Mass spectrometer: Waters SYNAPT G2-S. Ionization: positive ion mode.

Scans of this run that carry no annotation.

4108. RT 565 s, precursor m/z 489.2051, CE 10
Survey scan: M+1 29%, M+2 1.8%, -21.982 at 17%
(64.073,178)
(90.991,378)
(172.992,167)
(225.117,167)
(225.870,156)
(323.093,234)
(324.906,156)
(432.429,334)
(435.812,156)
(443.234,290)
(448.043,167)
(448.166,401)
(489.203,999)

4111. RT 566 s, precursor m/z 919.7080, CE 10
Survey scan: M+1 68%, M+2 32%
(166.181,118)
(244.157,41)
(270.036,72)
(431.654,59)
(482.698,57)
(509.959,63)
(519.887,47)
(539.538,57)
(560.018,45)
(676.651,47)
(735.609,53)
(769.385,50)
(804.526,45)
(815.130,57)
(832.667,60)
(891.403,45)
(893.690,109)
(919.704,999)

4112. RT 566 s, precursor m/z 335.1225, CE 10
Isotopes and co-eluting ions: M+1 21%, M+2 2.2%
(58.083,51)
(95.081,48)
(120.930,48)
(137.134,173)
(161.134,48)
(261.217,51)
(297.181,82)
(313.292,61)
(335.125,999)

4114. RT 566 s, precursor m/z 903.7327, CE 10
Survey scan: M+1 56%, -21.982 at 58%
(68.903,54)
(149.034,55)
(347.780,77)
(363.995,66)
(407.319,58)
(602.269,131)
(606.534,62)
(622.645,84)
(714.556,80)
(730.558,58)
(752.500,58)
(809.619,58)
(810.415,267)
(844.032,55)
(874.291,88)
(899.976,58)
(900.068,80)
(903.733,999)

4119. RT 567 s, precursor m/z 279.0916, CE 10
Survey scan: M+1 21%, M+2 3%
(128.061,364)
(148.832,176)
(149.020,165)
(156.890,552)
(169.810,188)
(171.038,235)
(172.008,188)
(173.052,329)
(184.016,306)
(199.869,235)
(201.039,256)
(201.044,814)
(202.046,999)
(211.808,176)
(236.940,282)
(263.075,259)
(279.089,552)

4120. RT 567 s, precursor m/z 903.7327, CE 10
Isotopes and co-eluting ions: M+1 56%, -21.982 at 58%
(330.245,99)
(373.397,60)
(429.186,77)
(545.439,95)
(592.712,64)
(624.487,73)
(658.318,86)
(667.408,95)
(700.159,60)
(903.733,999)

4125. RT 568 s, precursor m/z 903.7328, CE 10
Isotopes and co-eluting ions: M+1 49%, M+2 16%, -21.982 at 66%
(163.816,234)
(273.022,58)
(304.841,58)
(358.775,129)
(472.899,180)
(615.021,190)
(647.490,81)
(689.444,102)
(690.472,61)
(717.331,95)
(749.607,64)
(784.181,81)
(825.182,217)
(847.797,75)
(850.221,58)
(884.804,139)
(892.316,112)
(903.731,999)

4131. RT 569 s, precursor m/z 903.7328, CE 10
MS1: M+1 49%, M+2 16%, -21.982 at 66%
(263.237,59)
(427.076,55)
(495.378,77)
(506.402,199)
(572.688,52)
(749.394,59)
(757.905,52)
(762.094,55)
(771.621,52)
(903.726,999)

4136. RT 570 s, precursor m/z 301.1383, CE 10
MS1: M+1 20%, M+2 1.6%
(60.079,271)
(100.939,319)
(135.025,319)
(139.844,224)
(156.864,295)
(174.148,366)
(205.106,223)
(218.256,236)
(223.279,496)
(245.075,684)
(249.825,260)
(253.942,224)
(255.050,248)
(255.155,260)
(261.170,212)
(269.099,260)
(277.071,224)
(301.134,999)

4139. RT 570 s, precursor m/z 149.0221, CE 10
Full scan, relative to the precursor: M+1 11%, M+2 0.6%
(109.386,703)
(121.026,999)

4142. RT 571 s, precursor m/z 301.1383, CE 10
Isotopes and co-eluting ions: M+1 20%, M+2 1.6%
(118.996,99)
(121.011,118)
(145.102,167)
(167.922,68)
(177.074,118)
(206.181,63)
(222.124,136)
(224.046,122)
(233.141,154)
(235.937,95)
(238.796,77)
(261.167,122)
(262.170,262)
(271.239,104)
(279.298,167)
(301.138,999)

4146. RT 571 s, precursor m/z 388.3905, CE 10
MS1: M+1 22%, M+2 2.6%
(66.924,599)
(86.907,719)
(111.938,595)
(138.971,559)
(150.112,712)
(290.893,999)
(292.206,599)
(296.327,799)
(305.382,599)
(308.080,559)
(342.247,719)
(388.386,453)

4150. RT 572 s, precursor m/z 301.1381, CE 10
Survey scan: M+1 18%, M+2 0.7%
(119.087,204)
(121.012,343)
(135.029,780)
(137.023,190)
(145.010,255)
(149.045,416)
(151.021,284)
(163.061,428)
(165.059,335)
(177.074,445)
(219.120,999)
(230.813,255)
(233.138,241)
(261.168,839)
(262.168,321)
(263.170,219)
(294.782,262)
(301.137,444)

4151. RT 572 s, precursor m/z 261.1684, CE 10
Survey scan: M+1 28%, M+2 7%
(75.026,204)
(95.086,408)
(121.014,333)
(135.028,580)
(149.046,999)
(163.061,183)
(243.916,161)
(256.759,161)

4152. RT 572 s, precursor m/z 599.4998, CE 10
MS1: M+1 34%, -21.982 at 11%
(135.117,179)
(143.849,92)
(189.205,92)
(205.159,228)
(251.944,92)
(259.851,86)
(268.962,86)
(329.251,99)
(392.870,86)
(446.157,92)
(501.832,111)
(508.459,191)
(535.677,154)
(536.023,111)
(560.132,92)
(585.270,222)
(599.502,999)

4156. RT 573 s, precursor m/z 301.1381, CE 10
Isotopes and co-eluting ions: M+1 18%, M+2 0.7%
(75.025,394)
(119.997,165)
(122.014,165)
(135.027,575)
(137.007,277)
(149.045,186)
(163.060,559)
(177.073,175)
(180.048,239)
(191.088,332)
(205.106,585)
(206.107,213)
(219.119,516)
(233.138,239)
(261.164,999)
(261.172,525)
(301.134,320)
(301.141,661)

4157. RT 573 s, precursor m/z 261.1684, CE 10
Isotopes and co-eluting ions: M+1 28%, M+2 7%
(118.996,759)
(122.974,375)
(123.008,420)
(123.086,280)
(132.058,280)
(137.008,999)
(163.065,599)
(178.961,380)
(191.091,979)
(220.022,400)
(223.827,300)
(234.137,300)
(236.004,280)

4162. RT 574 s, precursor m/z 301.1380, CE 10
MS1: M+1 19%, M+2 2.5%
(119.000,301)
(121.014,402)
(122.992,309)
(133.011,341)
(135.029,531)
(149.043,340)
(163.061,184)
(177.075,365)
(178.076,230)
(191.091,214)
(219.122,507)
(220.131,168)
(233.131,189)
(234.138,166)
(235.115,222)
(261.166,999)
(262.170,357)
(301.138,912)

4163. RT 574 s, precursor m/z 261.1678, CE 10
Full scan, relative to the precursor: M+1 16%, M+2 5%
(50.071,999)
(147.115,490)
(149.040,271)
(152.863,254)
(178.962,491)
(261.164,660)

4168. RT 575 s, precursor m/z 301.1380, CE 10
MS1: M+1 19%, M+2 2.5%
(74.045,162)
(135.028,606)
(135.856,137)
(163.061,393)
(179.133,230)
(220.119,137)
(236.085,248)
(244.165,273)
(261.166,999)
(301.140,213)

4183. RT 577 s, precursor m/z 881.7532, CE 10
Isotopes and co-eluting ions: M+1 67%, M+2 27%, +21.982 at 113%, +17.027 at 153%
(58.054,85)
(72.086,120)
(146.898,75)
(232.211,164)
(233.229,85)
(267.209,174)
(279.234,115)
(357.279,149)
(362.311,115)
(387.399,140)
(493.700,95)
(507.465,95)
(599.495,628)
(626.517,324)
(718.780,140)
(781.199,80)
(786.680,130)
(881.747,999)

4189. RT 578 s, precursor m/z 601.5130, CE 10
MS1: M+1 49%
(79.053,120)
(112.135,47)
(179.050,39)
(235.234,42)
(353.851,39)
(377.089,65)
(485.895,81)
(519.263,42)
(544.480,78)
(554.545,178)
(557.425,81)
(601.511,999)

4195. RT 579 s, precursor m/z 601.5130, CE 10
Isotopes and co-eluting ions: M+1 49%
(67.054,104)
(105.073,145)
(118.075,106)
(123.079,84)
(162.134,301)
(176.148,84)
(177.965,84)
(276.799,78)
(287.259,173)
(309.852,84)
(348.775,340)
(445.104,106)
(474.840,78)
(523.362,218)
(566.424,117)
(566.604,84)
(576.685,84)
(601.514,999)

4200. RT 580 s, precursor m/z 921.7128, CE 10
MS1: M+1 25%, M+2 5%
(179.793,89)
(303.289,178)
(453.070,59)
(546.460,69)
(592.333,116)
(592.443,99)
(612.899,99)
(722.733,97)
(793.380,69)
(795.697,57)
(890.906,62)
(893.692,108)
(893.711,73)
(894.704,81)
(895.690,92)
(919.699,162)
(919.712,59)
(921.711,999)

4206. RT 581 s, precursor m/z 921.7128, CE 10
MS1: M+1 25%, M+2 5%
(329.192,115)
(333.659,97)
(339.289,132)
(404.203,86)
(443.511,132)
(494.589,86)
(548.142,92)
(591.919,97)
(626.005,86)
(627.541,373)
(811.338,247)
(824.633,178)
(893.690,481)
(894.674,292)
(894.698,337)
(919.708,275)
(921.702,864)
(921.724,999)

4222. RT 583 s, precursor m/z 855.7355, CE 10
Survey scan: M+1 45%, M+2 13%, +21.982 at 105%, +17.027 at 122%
(157.100,115)
(281.224,346)
(313.264,285)
(319.263,97)
(332.298,121)
(410.290,97)
(415.373,121)
(491.401,127)
(518.711,219)
(544.487,103)
(577.508,103)
(653.203,328)
(659.529,140)
(736.926,212)
(769.125,109)
(822.509,121)
(853.697,121)
(855.733,999)

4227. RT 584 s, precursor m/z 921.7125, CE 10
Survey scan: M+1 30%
(217.104,82)
(365.016,36)
(519.165,98)
(599.827,63)
(651.528,132)
(690.731,56)
(750.316,58)
(826.678,35)
(852.714,48)
(876.289,46)
(885.905,54)
(889.621,46)
(898.775,40)
(898.797,40)
(919.289,98)
(919.698,128)
(920.100,42)
(921.712,999)

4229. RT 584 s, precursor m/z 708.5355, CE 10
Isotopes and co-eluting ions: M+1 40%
(204.090,49)
(222.098,42)
(287.996,36)
(411.709,41)
(413.492,83)
(458.308,64)
(470.746,42)
(645.946,39)
(655.612,88)
(656.390,47)
(658.306,42)
(664.263,38)
(672.507,64)
(672.558,54)
(690.505,31)
(691.517,44)
(691.535,34)
(708.534,999)

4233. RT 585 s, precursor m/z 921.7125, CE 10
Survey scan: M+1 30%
(82.022,60)
(187.088,54)
(315.268,86)
(487.172,64)
(575.499,121)
(576.496,129)
(627.538,104)
(649.744,79)
(677.918,189)
(689.350,57)
(707.092,68)
(773.558,79)
(833.714,68)
(871.923,89)
(896.332,71)
(898.781,68)
(899.757,57)
(921.718,999)

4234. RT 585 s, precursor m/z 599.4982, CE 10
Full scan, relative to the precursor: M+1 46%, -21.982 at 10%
(61.039,40)
(117.902,40)
(123.109,81)
(133.100,81)
(137.116,40)
(171.791,40)
(263.204,73)
(338.043,40)
(358.065,135)
(373.347,78)
(405.059,40)
(432.184,40)
(465.758,43)
(496.035,43)
(543.470,54)
(544.444,40)
(596.934,43)
(599.496,999)

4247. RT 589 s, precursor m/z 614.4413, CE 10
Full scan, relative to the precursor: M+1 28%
(56.033,171)
(136.849,183)
(166.943,171)
(227.197,402)
(228.200,305)
(261.216,353)
(325.955,183)
(378.226,183)
(401.306,292)
(404.826,171)
(441.874,183)
(449.788,244)
(456.435,183)
(614.450,999)

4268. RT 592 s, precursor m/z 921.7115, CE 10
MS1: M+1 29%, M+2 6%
(385.724,58)
(410.492,53)
(503.888,61)
(618.961,50)
(623.507,108)
(653.546,45)
(680.520,98)
(688.412,58)
(690.252,158)
(720.676,129)
(843.644,79)
(873.092,74)
(877.700,104)
(877.719,67)
(878.733,74)
(919.719,129)
(919.744,69)
(921.712,999)

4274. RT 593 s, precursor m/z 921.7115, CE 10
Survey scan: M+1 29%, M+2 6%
(50.947,112)
(112.948,143)
(115.137,82)
(182.013,82)
(226.854,71)
(379.461,77)
(536.335,163)
(576.507,112)
(612.838,143)
(627.811,214)
(762.342,199)
(785.198,148)
(819.457,97)
(857.210,77)
(876.756,77)
(877.720,189)
(919.713,107)
(921.703,999)

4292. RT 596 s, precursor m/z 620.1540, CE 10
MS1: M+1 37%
(205.084,50)
(292.023,64)
(323.734,48)
(405.019,54)
(406.023,31)
(409.134,41)
(419.101,155)
(481.401,61)
(517.727,31)
(551.610,36)
(553.003,45)
(570.693,31)
(575.097,999)
(576.102,272)
(577.107,87)
(581.858,64)
(614.235,38)
(620.153,764)

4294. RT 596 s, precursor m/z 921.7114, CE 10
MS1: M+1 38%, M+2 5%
(258.231,68)
(534.266,73)
(575.526,98)
(577.510,95)
(650.807,51)
(652.549,103)
(653.795,61)
(678.516,76)
(704.578,66)
(707.243,86)
(795.567,61)
(812.293,122)
(812.457,64)
(832.104,83)
(850.013,188)
(872.754,60)
(919.729,104)
(921.708,999)

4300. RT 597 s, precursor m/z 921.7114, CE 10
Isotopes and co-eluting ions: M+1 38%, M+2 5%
(297.256,65)
(313.271,175)
(435.446,175)
(513.564,148)
(551.134,86)
(575.495,79)
(577.504,86)
(601.522,158)
(627.516,82)
(739.493,110)
(763.975,96)
(780.366,62)
(819.875,117)
(872.748,79)
(872.769,109)
(873.755,131)
(919.705,165)
(921.707,999)

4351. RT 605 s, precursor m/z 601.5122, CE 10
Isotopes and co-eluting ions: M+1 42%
(81.070,98)
(109.098,86)
(131.082,58)
(135.118,83)
(137.130,61)
(147.120,52)
(177.167,81)
(263.240,71)
(299.756,58)
(362.878,50)
(365.200,81)
(402.819,98)
(478.308,146)
(480.280,61)
(520.418,98)
(528.486,184)
(546.495,53)
(601.514,999)

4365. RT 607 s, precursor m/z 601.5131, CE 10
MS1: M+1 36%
(79.109,36)
(93.069,36)
(111.079,43)
(245.221,113)
(263.242,34)
(265.250,68)
(291.278,72)
(297.279,45)
(320.935,34)
(361.342,41)
(367.381,68)
(402.042,36)
(468.555,72)
(518.517,38)
(520.599,47)
(526.469,59)
(582.938,54)
(601.510,999)

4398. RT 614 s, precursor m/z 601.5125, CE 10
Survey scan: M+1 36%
(93.069,26)
(109.098,35)
(176.150,25)
(185.134,65)
(251.831,72)
(263.233,26)
(264.238,41)
(408.351,63)
(418.984,26)
(436.709,44)
(472.731,40)
(497.691,32)
(513.324,40)
(550.059,34)
(574.195,51)
(583.509,55)
(599.099,36)
(601.510,999)

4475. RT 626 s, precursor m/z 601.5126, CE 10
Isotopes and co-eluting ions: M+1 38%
(79.052,10)
(81.071,10)
(121.101,8)
(145.097,9)
(165.164,10)
(245.227,12)
(263.237,8)
(272.158,9)
(341.270,8)
(369.297,10)
(386.440,9)
(409.001,10)
(429.209,7)
(512.771,10)
(560.486,10)
(570.591,10)
(579.599,20)
(601.513,999)

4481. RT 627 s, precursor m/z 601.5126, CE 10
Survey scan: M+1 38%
(59.901,25)
(121.099,32)
(134.102,38)
(135.115,40)
(154.128,43)
(163.144,21)
(203.177,26)
(221.188,23)
(266.251,30)
(281.789,26)
(390.306,27)
(391.319,33)
(428.360,35)
(458.797,35)
(459.326,51)
(465.463,23)
(481.799,23)
(601.516,999)

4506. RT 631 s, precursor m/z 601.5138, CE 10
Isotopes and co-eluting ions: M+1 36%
(67.056,21)
(93.067,14)
(247.239,14)
(262.249,11)
(265.243,12)
(274.182,20)
(276.204,18)
(303.262,13)
(389.322,22)
(436.251,27)
(499.171,27)
(506.422,14)
(517.466,19)
(527.465,14)
(527.480,14)
(529.690,13)
(545.200,18)
(601.512,999)

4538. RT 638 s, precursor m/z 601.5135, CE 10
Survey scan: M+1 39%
(91.054,22)
(95.082,20)
(121.100,37)
(135.117,28)
(160.122,19)
(163.147,21)
(173.132,16)
(189.165,24)
(222.824,24)
(237.247,19)
(265.249,15)
(319.256,16)
(457.302,17)
(476.016,17)
(543.692,22)
(558.521,16)
(588.792,21)
(601.511,999)

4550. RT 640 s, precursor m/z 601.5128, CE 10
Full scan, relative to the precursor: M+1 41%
(67.054,17)
(95.087,17)
(123.115,15)
(135.118,21)
(150.097,14)
(161.124,15)
(183.115,17)
(240.972,19)
(263.232,17)
(265.250,17)
(373.245,21)
(397.045,14)
(406.230,16)
(466.080,15)
(580.289,18)
(587.099,14)
(595.583,22)
(601.512,999)

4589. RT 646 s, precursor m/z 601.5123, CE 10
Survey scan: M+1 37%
(81.070,18)
(101.096,16)
(119.088,18)
(135.114,13)
(163.147,12)
(164.992,10)
(241.191,11)
(245.229,13)
(267.200,24)
(312.264,12)
(445.675,13)
(455.181,12)
(505.664,14)
(508.451,15)
(545.480,11)
(576.957,13)
(591.950,11)
(601.511,999)

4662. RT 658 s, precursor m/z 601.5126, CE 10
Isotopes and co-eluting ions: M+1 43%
(95.048,12)
(95.086,11)
(97.103,22)
(107.085,13)
(119.084,12)
(121.103,24)
(135.117,18)
(139.139,12)
(147.113,12)
(163.145,11)
(187.144,16)
(223.166,12)
(232.805,12)
(265.250,18)
(434.395,11)
(458.206,11)
(545.478,12)
(601.512,999)

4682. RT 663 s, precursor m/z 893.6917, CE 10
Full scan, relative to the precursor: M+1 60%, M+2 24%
(225.111,25)
(277.213,12)
(395.202,17)
(397.765,7)
(416.433,7)
(478.149,7)
(646.262,7)
(647.836,10)
(649.153,8)
(680.010,12)
(841.047,7)
(853.069,8)
(858.719,7)
(863.353,16)
(872.742,11)
(872.765,16)
(873.762,19)
(893.691,999)

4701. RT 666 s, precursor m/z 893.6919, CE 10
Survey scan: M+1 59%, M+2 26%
(510.668,6)
(601.508,7)
(619.523,5)
(656.554,6)
(658.229,8)
(664.513,6)
(673.819,13)
(708.341,7)
(725.154,6)
(732.823,8)
(823.266,6)
(835.144,8)
(880.629,6)
(893.694,999)

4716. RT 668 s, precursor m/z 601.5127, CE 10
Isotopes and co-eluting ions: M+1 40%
(93.069,22)
(107.087,15)
(110.102,17)
(121.101,28)
(133.099,16)
(148.120,12)
(149.131,17)
(153.129,12)
(182.162,11)
(203.179,13)
(207.175,13)
(241.190,16)
(247.240,13)
(266.266,12)
(429.390,15)
(444.856,20)
(599.843,17)
(601.511,999)

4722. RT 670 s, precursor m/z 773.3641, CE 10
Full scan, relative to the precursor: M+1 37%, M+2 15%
(185.041,13)
(468.892,7)
(484.012,5)
(546.536,5)
(569.822,7)
(585.445,8)
(605.786,7)
(690.020,6)
(713.593,5)
(716.544,6)
(720.347,12)
(748.386,5)
(757.077,6)
(773.364,999)

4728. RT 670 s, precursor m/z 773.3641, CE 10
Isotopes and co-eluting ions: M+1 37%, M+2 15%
(240.980,13)
(258.222,10)
(407.907,8)
(416.130,17)
(501.863,9)
(588.894,8)
(629.647,7)
(656.452,8)
(700.931,14)
(709.398,12)
(712.320,11)
(712.827,12)
(713.593,9)
(728.746,19)
(730.783,13)
(734.417,15)
(771.472,11)
(773.365,999)

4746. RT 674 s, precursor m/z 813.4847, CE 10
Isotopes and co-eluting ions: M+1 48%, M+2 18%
(797.501,5)
(797.517,9)
(813.485,999)

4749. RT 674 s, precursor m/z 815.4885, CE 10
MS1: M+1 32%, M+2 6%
(442.159,13)
(446.466,11)
(485.057,12)
(529.493,11)
(568.324,10)
(598.960,11)
(620.365,13)
(741.093,12)
(749.009,13)
(761.758,9)
(779.014,11)
(779.505,11)
(810.390,9)
(813.468,12)
(813.491,53)
(815.490,999)

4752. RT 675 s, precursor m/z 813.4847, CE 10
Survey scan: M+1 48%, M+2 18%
(797.503,14)
(797.519,8)
(813.485,999)

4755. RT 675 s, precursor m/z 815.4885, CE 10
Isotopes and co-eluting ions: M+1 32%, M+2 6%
(145.101,9)
(149.129,9)
(451.722,8)
(475.396,7)
(480.747,16)
(559.117,6)
(567.409,11)
(607.967,9)
(640.565,7)
(649.870,8)
(678.864,10)
(679.063,7)
(684.170,15)
(751.020,9)
(797.993,13)
(801.721,19)
(813.482,40)
(815.488,999)

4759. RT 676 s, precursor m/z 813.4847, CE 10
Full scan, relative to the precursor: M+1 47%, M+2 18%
(797.511,19)
(798.512,6)
(813.483,999)

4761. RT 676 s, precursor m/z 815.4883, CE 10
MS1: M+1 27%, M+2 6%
(532.170,14)
(547.511,10)
(617.179,10)
(626.979,10)
(635.161,10)
(645.680,29)
(690.104,9)
(693.301,13)
(697.859,12)
(723.642,11)
(740.926,10)
(754.011,10)
(760.314,10)
(761.635,13)
(795.284,10)
(813.480,40)
(813.658,10)
(815.489,999)

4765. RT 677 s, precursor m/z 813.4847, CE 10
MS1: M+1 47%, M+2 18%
(813.485,999)
(813.518,16)
(813.545,11)

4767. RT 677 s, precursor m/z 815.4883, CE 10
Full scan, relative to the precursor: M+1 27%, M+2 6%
(335.253,18)
(413.503,14)
(511.068,15)
(523.681,29)
(555.693,11)
(557.745,12)
(583.310,14)
(594.199,12)
(603.534,14)
(613.476,12)
(673.451,13)
(737.957,15)
(749.107,16)
(762.996,10)
(780.702,22)
(786.494,14)
(813.489,31)
(815.489,999)

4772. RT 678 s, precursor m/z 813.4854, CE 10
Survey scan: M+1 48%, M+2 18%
(797.508,8)
(808.226,5)
(813.484,999)

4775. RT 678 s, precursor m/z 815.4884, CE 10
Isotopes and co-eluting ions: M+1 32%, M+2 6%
(79.906,8)
(131.084,14)
(216.187,8)
(335.258,13)
(365.185,10)
(379.139,13)
(476.220,6)
(538.639,8)
(601.550,11)
(604.415,6)
(631.689,6)
(652.201,6)
(661.141,14)
(674.537,10)
(806.782,11)
(811.874,6)
(813.492,26)
(815.489,999)

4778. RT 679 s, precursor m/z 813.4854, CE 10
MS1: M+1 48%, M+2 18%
(716.773,5)
(750.193,5)
(797.512,6)
(798.517,12)
(813.485,999)

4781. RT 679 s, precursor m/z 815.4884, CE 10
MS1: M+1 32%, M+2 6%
(335.252,14)
(436.124,10)
(443.101,8)
(504.029,11)
(589.923,12)
(592.280,17)
(597.975,11)
(629.214,17)
(656.906,8)
(747.663,9)
(757.526,12)
(771.593,9)
(785.604,19)
(802.602,17)
(808.316,17)
(813.477,28)
(813.489,52)
(815.483,999)

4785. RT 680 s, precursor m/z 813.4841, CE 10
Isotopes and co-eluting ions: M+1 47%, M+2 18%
(213.177,5)
(606.934,6)
(615.827,7)
(718.856,5)
(753.605,11)
(756.215,7)
(797.554,5)
(798.527,13)
(813.486,999)

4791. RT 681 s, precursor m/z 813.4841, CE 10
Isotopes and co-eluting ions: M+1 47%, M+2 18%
(74.877,13)
(543.764,15)
(591.122,10)
(603.353,6)
(633.085,6)
(654.516,8)
(658.520,12)
(682.431,7)
(710.572,8)
(743.331,7)
(744.582,8)
(745.806,6)
(746.630,6)
(766.436,18)
(797.508,17)
(797.553,8)
(798.504,8)
(813.486,999)

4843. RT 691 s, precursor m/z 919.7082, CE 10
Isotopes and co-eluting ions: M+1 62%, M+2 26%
(576.329,5)
(578.514,7)
(639.470,5)
(694.534,6)
(713.891,6)
(765.331,5)
(872.756,21)
(873.756,16)
(873.773,42)
(874.773,10)
(919.708,999)

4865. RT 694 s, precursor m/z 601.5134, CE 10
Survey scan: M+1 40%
(95.087,10)
(109.102,12)
(121.099,18)
(125.098,8)
(149.134,12)
(153.122,14)
(161.135,18)
(173.135,17)
(245.227,9)
(265.246,13)
(266.254,13)
(308.265,12)
(319.260,10)
(353.324,10)
(545.481,8)
(551.258,12)
(581.039,13)
(601.513,999)

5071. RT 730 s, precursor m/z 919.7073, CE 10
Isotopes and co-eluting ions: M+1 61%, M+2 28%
(577.515,8)
(578.527,5)
(658.475,7)
(779.056,8)
(872.748,11)
(872.765,35)
(873.758,18)
(873.779,18)
(874.772,9)
(919.709,999)

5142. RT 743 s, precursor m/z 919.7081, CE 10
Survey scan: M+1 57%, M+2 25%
(187.920,10)
(529.755,7)
(563.729,8)
(605.474,5)
(668.502,5)
(798.372,7)
(806.406,5)
(814.661,6)
(819.771,5)
(869.581,7)
(872.760,47)
(873.768,20)
(874.776,6)
(911.157,6)
(919.707,999)

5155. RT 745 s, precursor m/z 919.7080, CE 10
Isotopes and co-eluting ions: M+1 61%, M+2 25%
(553.171,8)
(575.515,7)
(577.520,7)
(673.905,7)
(733.953,7)
(745.163,5)
(872.768,31)
(873.768,51)
(874.766,5)
(884.265,7)
(919.709,999)

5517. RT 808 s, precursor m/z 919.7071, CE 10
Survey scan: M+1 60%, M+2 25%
(856.742,6)
(919.708,999)

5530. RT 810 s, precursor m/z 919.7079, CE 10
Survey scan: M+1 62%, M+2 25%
(919.708,999)
(919.752,25)

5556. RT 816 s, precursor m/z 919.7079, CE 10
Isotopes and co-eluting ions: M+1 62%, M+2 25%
(855.742,7)
(919.707,999)

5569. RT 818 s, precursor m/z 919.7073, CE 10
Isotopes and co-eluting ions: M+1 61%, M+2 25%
(865.695,7)
(919.710,999)
